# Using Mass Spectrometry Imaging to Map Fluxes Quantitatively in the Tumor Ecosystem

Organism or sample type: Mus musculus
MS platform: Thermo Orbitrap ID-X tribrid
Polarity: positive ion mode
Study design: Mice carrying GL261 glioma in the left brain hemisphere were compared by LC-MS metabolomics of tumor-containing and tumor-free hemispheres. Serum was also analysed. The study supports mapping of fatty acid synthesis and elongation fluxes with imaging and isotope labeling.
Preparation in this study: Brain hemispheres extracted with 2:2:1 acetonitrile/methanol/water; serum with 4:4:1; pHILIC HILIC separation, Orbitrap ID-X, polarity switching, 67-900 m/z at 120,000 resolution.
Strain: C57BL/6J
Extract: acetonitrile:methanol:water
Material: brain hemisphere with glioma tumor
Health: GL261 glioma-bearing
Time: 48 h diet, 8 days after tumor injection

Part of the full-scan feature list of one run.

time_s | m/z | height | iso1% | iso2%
41 | 836.543 | 3.2e6 | 56 | 19
41 | 790.559 | 3.0e5 | 52 | -
41 | 92.036 | 1.6e5 | - | -
41 | 92.949 | 1.4e5 | - | -
41 | 91.029 | 1.4e5 | - | -
41 | 840.575 | 1.0e5 | 51 | -
42 | 788.544 | 1.3e5 | 71 | -
44 | 564.535 | 1.1e5 | - | -
44 | 780.591 | 1.1e5 | 68 | -
46 | 427.378 | 1.2e7 | 29 | 4
46 | 444.405 | 5.3e6 | 25 | 4
46 | 792.554 | 1.5e6 | 46 | 18
46 | 748.528 | 9.5e5 | 51 | -
46 | 776.559 | 8.3e5 | 52 | 18
46 | 768.554 | 8.2e5 | 47 | 15
46 | 764.523 | 4.7e5 | 47 | 29
46 | 680.480 | 4.4e5 | 41 | -
46 | 774.543 | 3.9e5 | 54 | -
46 | 752.559 | 3.7e5 | 68 | 20
46 | 663.454 | 3.0e5 | 44 | -
46 | 724.528 | 3.0e5 | 60 | -
46 | 203.128 | 2.6e5 | - | -
46 | 767.533 | 2.5e5 | 34 | -
46 | 816.603 | 2.3e5 | - | -
46 | 795.563 | 2.3e5 | 44 | -
46 | 838.631 | 1.9e5 | 38 | 20
46 | 728.559 | 1.6e5 | 60 | -
46 | 796.585 | 1.6e5 | 55 | -
46 | 740.523 | 1.4e5 | 56 | -
46 | 854.569 | 1.3e5 | - | -
46 | 786.672 | 1.1e5 | 73 | 91
46 | 185.117 | 1.0e5 | - | -
46 | 453.368 | 9.7e4 | - | -
46 | 802.657 | 9.6e4 | - | -
46 | 455.409 | 9.3e4 | - | -
47 | 760.585 | 2.1e7 | 48 | 13
47 | 734.570 | 7.2e6 | 42 | 11
47 | 782.570 | 4.7e6 | 47 | 14
47 | 763.595 | 4.4e6 | 39 | 16
47 | 788.616 | 4.4e6 | 45 | 14
47 | 810.600 | 4.3e6 | 57 | 22
47 | 806.569 | 3.3e6 | 55 | -
47 | 834.600 | 2.4e6 | 54 | 15
47 | 786.601 | 2.0e6 | 38 | -
47 | 785.580 | 1.5e6 | 31 | 8
47 | 809.582 | 1.3e6 | 20 | -
47 | 773.628 | 1.2e6 | - | -
47 | 774.632 | 1.1e6 | - | -
47 | 772.625 | 1.1e6 | - | -
47 | 758.570 | 9.9e5 | 57 | 84
47 | 832.585 | 9.3e5 | 63 | -
47 | 84.509 | 9.1e5 | - | -
47 | 813.611 | 8.5e5 | 39 | 27
47 | 770.618 | 8.0e5 | - | -
47 | 769.615 | 7.7e5 | - | -
47 | 427.369 | 7.0e5 | 28 | -
47 | 737.580 | 6.5e5 | 42 | -
47 | 746.607 | 5.4e5 | 75 | -
47 | 837.611 | 4.8e5 | 30 | 20
47 | 768.612 | 4.6e5 | - | -
47 | 819.613 | 4.3e5 | 69 | 88
47 | 794.609 | 4.1e5 | - | -
47 | 84.621 | 3.9e5 | - | -
47 | 793.606 | 3.9e5 | - | -
47 | 818.609 | 3.8e5 | - | -
47 | 315.253 | 3.6e5 | 28 | -
47 | 817.606 | 3.6e5 | - | -
47 | 796.617 | 3.5e5 | - | -
47 | 173.477 | 3.0e5 | - | -
47 | 444.395 | 3.0e5 | 22 | -
47 | 792.603 | 2.9e5 | - | -
47 | 464.358 | 2.8e5 | 25 | -
47 | 81.618 | 2.8e5 | - | -
47 | 173.478 | 2.7e5 | - | -
47 | 749.619 | 2.6e5 | - | -
47 | 750.622 | 2.3e5 | 74 | 34
47 | 745.604 | 2.0e5 | - | -
47 | 790.596 | 1.9e5 | - | -
47 | 790.538 | 1.5e5 | 54 | -
47 | 86.952 | 1.4e5 | - | -
47 | 84.844 | 1.4e5 | - | -
47 | 743.599 | 1.4e5 | - | -
47 | 87.624 | 1.4e5 | - | -
47 | 90.066 | 1.3e5 | - | -
47 | 822.641 | 1.3e5 | 76 | 90
47 | 742.596 | 1.2e5 | - | -
47 | 784.666 | 1.1e5 | - | -
47 | 878.569 | 1.1e5 | - | -
47 | 702.543 | 1.0e5 | - | -
47 | 81.730 | 9.3e4 | - | -
47 | 89.618 | 9.0e4 | - | -
47 | 470.254 | 8.8e4 | - | -
47 | 870.776 | 8.6e4 | - | -
49 | 732.554 | 1.2e6 | 46 | 15
49 | 775.635 | 1.0e6 | 77 | 73
49 | 771.622 | 9.2e5 | - | -
49 | 795.613 | 3.8e5 | - | -
49 | 797.620 | 3.2e5 | 69 | 61
49 | 706.538 | 2.8e5 | 49 | -
49 | 791.599 | 2.2e5 | - | -
